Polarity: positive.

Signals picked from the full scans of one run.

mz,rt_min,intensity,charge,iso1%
555.467,17.30,1.8e2,-,-
606.568,17.31,2.4e2,-,-
526.443,17.31,2.0e2,-,-
550.514,17.32,2.3e2,-,-
482.429,17.32,2.2e2,-,-
603.541,17.32,2.1e2,-,-
619.551,17.32,2.0e2,-,-
646.600,17.32,1.9e2,-,-
552.527,17.33,2.3e2,-,-
521.473,17.34,2.6e2,-,-
605.545,17.34,2.2e2,-,-
523.490,17.34,2.0e2,-,-
524.494,17.34,1.9e2,-,-
612.553,17.35,1.8e2,-,-
542.442,17.35,1.8e2,-,-
750.537,17.36,3.8e2,1,63
708.528,17.36,2.7e2,-,-
570.473,17.36,2.5e2,-,-
594.574,17.36,2.3e2,-,-
588.525,17.36,2.0e2,-,-
498.412,17.36,1.8e2,-,-
764.548,17.37,5.0e2,1,52
763.530,17.37,4.3e2,-,-
663.470,17.37,2.9e2,1,48
694.511,17.37,2.7e2,-,-
634.592,17.37,2.3e2,-,-
709.552,17.37,1.8e2,-,-
662.620,17.37,1.7e2,-,-
648.609,17.38,1.9e2,-,-
524.487,17.38,1.9e2,-,-
459.358,17.38,1.8e2,-,-
622.590,17.39,2.3e2,-,-
604.548,17.39,2.3e2,-,-
569.481,17.39,1.9e2,-,-
618.566,17.40,2.5e2,-,-
593.532,17.40,2.3e2,-,-
596.559,17.41,2.6e2,-,-
580.558,17.41,2.3e2,-,-
623.566,17.41,2.0e2,-,-
572.464,17.42,2.5e2,-,-
564.531,17.42,2.3e2,-,-
527.434,17.42,2.2e2,-,-
601.521,17.42,2.1e2,-,-
644.562,17.42,2.1e2,-,-
575.518,17.42,2.0e2,-,-
551.518,17.42,2.0e2,-,-
481.443,17.42,1.8e2,-,-
606.562,17.43,2.5e2,-,-
628.538,17.43,1.9e2,-,-
631.550,17.43,1.9e2,-,-
577.530,17.43,1.8e2,-,-
529.440,17.44,3.2e2,-,-
616.530,17.44,2.5e2,-,-
548.496,17.44,2.0e2,-,-
541.458,17.44,2.0e2,-,-
570.479,17.45,2.4e2,-,-
632.581,17.45,2.3e2,-,-
656.560,17.45,1.9e2,-,-
617.531,17.45,2.2e2,-,-
627.543,17.45,1.8e2,-,-
582.549,17.46,2.3e2,-,-
816.652,17.46,2.1e2,1,55
574.510,17.46,1.9e2,-,-
440.367,17.47,2.6e2,-,-
599.515,17.47,2.0e2,-,-
646.599,17.47,1.9e2,-,-
524.501,17.47,1.9e2,-,-
534.487,17.47,1.8e2,-,-
572.472,17.48,2.6e2,-,-
772.624,17.48,2.5e2,1,58
607.547,17.48,2.3e2,-,-
530.454,17.48,1.7e2,-,-
578.539,17.49,2.4e2,-,-
583.497,17.49,1.8e2,-,-
656.569,17.49,1.8e2,-,-
592.561,17.50,2.4e2,-,-
587.503,17.50,2.2e2,-,-
728.604,17.50,2.9e2,1,70
624.591,17.50,2.0e2,-,-
758.232,17.50,1.8e2,1,72
620.581,17.51,2.5e2,-,-
552.529,17.51,2.1e2,-,-
685.571,17.51,2.0e2,-,-
595.534,17.52,2.4e2,-,-
589.517,17.52,1.9e2,-,-
689.549,17.52,1.8e2,-,-
684.213,17.53,6.3e2,1,71
576.524,17.53,2.3e2,-,-
686.597,17.53,2.1e2,-,-
648.613,17.53,1.9e2,-,-
628.545,17.53,1.8e2,-,-
509.479,17.53,1.8e2,-,-
684.578,17.54,3.4e2,1,61
604.553,17.54,2.4e2,-,-
440.362,17.54,2.2e2,-,-
698.229,17.54,1.8e2,-,-
640.551,17.55,3.1e2,-,-
641.548,17.55,2.3e2,-,-
600.511,17.55,2.1e2,-,-
454.388,17.55,2.0e2,-,-
645.531,17.55,2.0e2,-,-
554.515,17.55,2.0e2,-,-
563.511,17.55,2.0e2,-,-
699.598,17.55,1.8e2,-,-
597.519,17.56,2.4e2,-,-
602.538,17.56,2.2e2,-,-
585.502,17.56,2.2e2,-,-
577.526,17.56,1.9e2,-,-
633.563,17.56,1.8e2,-,-
598.537,17.56,1.8e2,-,-
642.555,17.56,1.8e2,-,-
596.524,17.57,3.3e2,-,-
561.494,17.57,2.3e2,-,-
605.547,17.57,2.0e2,-,-
552.509,17.58,3.3e2,-,-
606.562,17.58,2.6e2,-,-
557.470,17.58,2.6e2,-,-
582.546,17.58,2.3e2,-,-
636.609,17.58,2.1e2,-,-
698.605,17.58,1.8e2,-,-
566.534,17.59,2.8e2,-,-
508.464,17.59,2.3e2,-,-
598.527,17.59,1.8e2,-,-
588.520,17.59,1.7e2,-,-
510.483,17.59,1.7e2,-,-
601.504,17.60,2.4e2,-,-
146.982,17.61,3.5e2,-,-
513.416,17.61,2.8e2,-,-
608.576,17.61,2.6e2,-,-
573.485,17.61,2.5e2,-,-
103.958,17.61,2.3e2,-,-
503.428,17.61,2.7e2,-,-
445.328,17.61,2.3e2,-,-
563.501,17.61,2.2e2,-,-
646.586,17.61,2.1e2,-,-
600.518,17.61,2.0e2,-,-
595.507,17.61,1.9e2,-,-
401.291,17.62,2.3e2,1,32
590.541,17.63,2.5e2,-,-
562.509,17.63,2.1e2,-,-
487.393,17.63,2.0e2,-,-
582.549,17.64,2.3e2,-,-
604.560,17.64,2.2e2,-,-
533.481,17.64,2.2e2,-,-
610.574,17.65,2.5e2,-,-
700.605,17.65,2.0e2,-,-
537.509,17.65,1.8e2,-,-
620.582,17.66,2.3e2,-,-
587.508,17.66,2.3e2,-,-
564.522,17.66,2.1e2,-,-
626.566,17.66,1.7e2,-,-
633.560,17.66,1.9e2,-,-
631.548,17.66,1.8e2,-,-
617.528,17.67,2.5e2,-,-
561.502,17.67,2.4e2,-,-
606.573,17.67,2.2e2,-,-
583.503,17.67,2.1e2,-,-
548.501,17.67,2.0e2,-,-
589.530,17.67,1.9e2,-,-
630.551,17.68,2.2e2,-,-
454.383,17.69,2.2e2,-,-
482.432,17.69,2.1e2,-,-
686.596,17.69,1.8e2,-,-
489.403,17.70,2.5e2,-,-
592.554,17.70,2.5e2,-,-
563.515,17.70,2.4e2,-,-
586.496,17.70,2.2e2,-,-
538.512,17.70,2.1e2,-,-
551.510,17.70,2.0e2,-,-
451.398,17.70,2.0e2,-,-
498.408,17.70,1.9e2,-,-
520.468,17.70,1.9e2,-,-
573.493,17.71,2.6e2,-,-
566.542,17.71,2.5e2,-,-
562.517,17.71,2.3e2,-,-
569.483,17.72,2.0e2,-,-
526.438,17.72,1.9e2,-,-
602.541,17.72,1.9e2,-,-
578.553,17.72,2.3e2,-,-
621.557,17.72,2.2e2,-,-
634.599,17.72,2.0e2,-,-
591.544,17.72,1.8e2,-,-
628.542,17.72,1.8e2,-,-
507.460,17.73,3.1e2,-,-
521.475,17.73,2.9e2,-,-
596.553,17.73,2.6e2,-,-
585.499,17.73,2.4e2,-,-
570.473,17.73,2.3e2,-,-
603.533,17.73,2.2e2,-,-
622.595,17.73,2.2e2,-,-
575.517,17.73,2.1e2,-,-
604.563,17.73,2.0e2,-,-
542.444,17.73,2.0e2,-,-
588.530,17.73,1.9e2,-,-
505.445,17.74,3.1e2,-,-
535.489,17.74,2.8e2,-,-
503.429,17.74,2.7e2,-,-
515.431,17.74,2.2e2,-,-
592.563,17.74,2.2e2,-,-
522.486,17.74,2.2e2,-,-
